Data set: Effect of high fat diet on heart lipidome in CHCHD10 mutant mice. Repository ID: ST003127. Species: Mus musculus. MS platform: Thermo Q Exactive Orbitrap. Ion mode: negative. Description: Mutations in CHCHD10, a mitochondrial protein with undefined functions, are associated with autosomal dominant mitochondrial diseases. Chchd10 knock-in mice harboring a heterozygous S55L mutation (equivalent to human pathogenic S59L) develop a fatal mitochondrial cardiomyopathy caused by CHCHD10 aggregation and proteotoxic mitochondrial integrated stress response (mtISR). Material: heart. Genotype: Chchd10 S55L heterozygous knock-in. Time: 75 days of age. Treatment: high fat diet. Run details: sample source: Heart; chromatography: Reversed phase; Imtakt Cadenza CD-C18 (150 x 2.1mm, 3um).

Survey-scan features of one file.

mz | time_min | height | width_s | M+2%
825.549 | 15.08 | 9.0e5 | 14 | -
871.486 | 15.08 | 6.9e5 | 14 | -
790.502 | 15.10 | 8.7e5 | 14 | 17
922.483 | 15.10 | 5.6e5 | 15 | 19
733.551 | 15.14 | 1.3e6 | 13 | 13
736.493 | 15.24 | 1.5e6 | 12 | 15
894.548 | 15.31 | 2.9e6 | 16 | 43
843.550 | 15.31 | 1.6e6 | 16 | 14
816.533 | 15.31 | 7.9e5 | 15 | -
962.535 | 15.31 | 6.5e5 | 19 | -
826.561 | 15.33 | 3.3e7 | 14 | 68
859.534 | 15.41 | 1.6e6 | 15 | -
760.492 | 15.41 | 8.5e5 | 14 | -
745.503 | 15.51 | 1.7e7 | 12 | 12
813.491 | 15.51 | 1.3e6 | 13 | 14
763.561 | 15.53 | 6.8e5 | 13 | 13
885.551 | 15.55 | 1.5e6 | 13 | 16
1195.732 | 15.58 | 8.8e5 | 13 | 28
871.535 | 15.60 | 2.1e6 | 13 | 17
771.518 | 15.62 | 1.8e6 | 15 | -
812.523 | 15.66 | 7.5e5 | 12 | 14
1179.737 | 15.68 | 3.2e6 | 13 | 27
830.497 | 15.70 | 1.0e6 | 13 | 18
712.493 | 15.70 | 7.5e5 | 13 | -
762.508 | 15.72 | 1.0e7 | 12 | 13
775.522 | 15.72 | 8.2e5 | 11 | 13
753.542 | 15.76 | 1.2e7 | 14 | 11
902.592 | 15.76 | 5.9e5 | 13 | 16
752.536 | 15.78 | 7.7e5 | 14 | -
800.545 | 15.80 | 1.2e6 | 14 | 15
944.564 | 15.82 | 7.2e5 | 8 | 19
773.534 | 15.84 | 4.3e6 | 13 | 10
788.521 | 15.84 | 2.0e6 | 12 | -
736.493 | 15.88 | 6.6e5 | 13 | -
1205.753 | 15.92 | 7.9e5 | 14 | 29
918.548 | 15.94 | 3.9e6 | 24 | 20
867.550 | 15.94 | 2.1e6 | 25 | 29
212.643 | 15.99 | 6.0e5 | 15 | -
850.561 | 16.01 | 2.2e8 | 14 | 16
790.538 | 16.01 | 1.9e6 | 11 | 14
840.532 | 16.01 | 1.8e6 | 17 | 38
850.476 | 16.05 | 1.4e6 | 15 | -
850.493 | 16.05 | 1.3e6 | 14 | -
1546.106 | 16.05 | 7.4e5 | 12 | 44
740.546 | 16.07 | 2.1e7 | 12 | 11
739.541 | 16.07 | 1.4e6 | 10 | -
876.576 | 16.13 | 1.4e7 | 14 | 16
885.550 | 16.13 | 1.3e6 | 24 | -
909.550 | 16.18 | 1.8e7 | 12 | 19
738.508 | 16.18 | 8.4e6 | 12 | 12
944.563 | 16.20 | 7.9e5 | 12 | 25
886.554 | 16.20 | 7.2e5 | 25 | -
977.538 | 16.20 | 6.4e5 | 12 | 20
770.513 | 16.26 | 9.3e6 | 12 | 14
838.501 | 16.26 | 5.5e5 | 10 | -
788.523 | 16.28 | 6.9e5 | 13 | -
750.529 | 16.34 | 4.5e6 | 10 | 11
815.554 | 16.34 | 3.4e6 | 10 | 15
764.556 | 16.34 | 2.2e6 | 10 | 10
883.539 | 16.34 | 6.5e5 | 10 | -
737.538 | 16.36 | 9.7e5 | 10 | -
747.566 | 16.40 | 5.4e7 | 12 | 11
687.539 | 16.40 | 1.5e6 | 12 | 10
1450.133 | 16.40 | 1.1e6 | 9 | 35
1537.095 | 16.42 | 2.3e6 | 8 | 48
902.592 | 16.42 | 1.1e6 | 10 | 13
856.511 | 16.45 | 3.2e6 | 10 | 18
834.529 | 16.49 | 1.5e8 | 10 | 17
744.498 | 16.51 | 1.2e6 | 10 | -
782.638 | 16.53 | 1.1e7 | 10 | 14
776.545 | 16.53 | 4.1e6 | 14 | 13
816.532 | 16.57 | 1.5e6 | 11 | 47
894.547 | 16.59 | 2.8e6 | 10 | -
843.549 | 16.59 | 1.4e6 | 11 | -
826.561 | 16.61 | 1.8e8 | 11 | 14
766.538 | 16.61 | 1.9e6 | 9 | 15
848.543 | 16.61 | 9.8e5 | 11 | -
885.550 | 16.68 | 3.8e8 | 14 | 16
852.576 | 16.68 | 5.2e7 | 14 | 16
773.581 | 16.68 | 6.5e6 | 11 | 11
953.537 | 16.68 | 2.8e6 | 14 | -
221.390 | 16.70 | 1.0e6 | 13 | -
1544.070 | 16.72 | 1.3e6 | 10 | -
1570.084 | 16.74 | 1.1e6 | 10 | -
920.566 | 16.74 | 6.5e5 | 16 | -
955.546 | 16.74 | 6.1e5 | 16 | -
762.508 | 16.76 | 1.2e8 | 11 | 13
1526.021 | 16.76 | 1.7e6 | 9 | 48
830.497 | 16.78 | 1.9e6 | 9 | -
911.565 | 16.80 | 1.0e7 | 10 | 17
1552.037 | 16.84 | 1.8e6 | 7 | 44
746.513 | 16.86 | 2.1e6 | 10 | -
856.511 | 16.86 | 1.6e6 | 10 | 19
1578.054 | 16.86 | 1.2e6 | 7 | 57
788.524 | 16.88 | 1.1e8 | 10 | 14
876.576 | 16.88 | 1.1e6 | 13 | -
1520.070 | 16.88 | 1.1e6 | 9 | 58
585.329 | 16.88 | 8.0e5 | 13 | -
834.565 | 16.93 | 3.0e7 | 10 | 13
1560.122 | 16.93 | 6.5e6 | 8 | 46
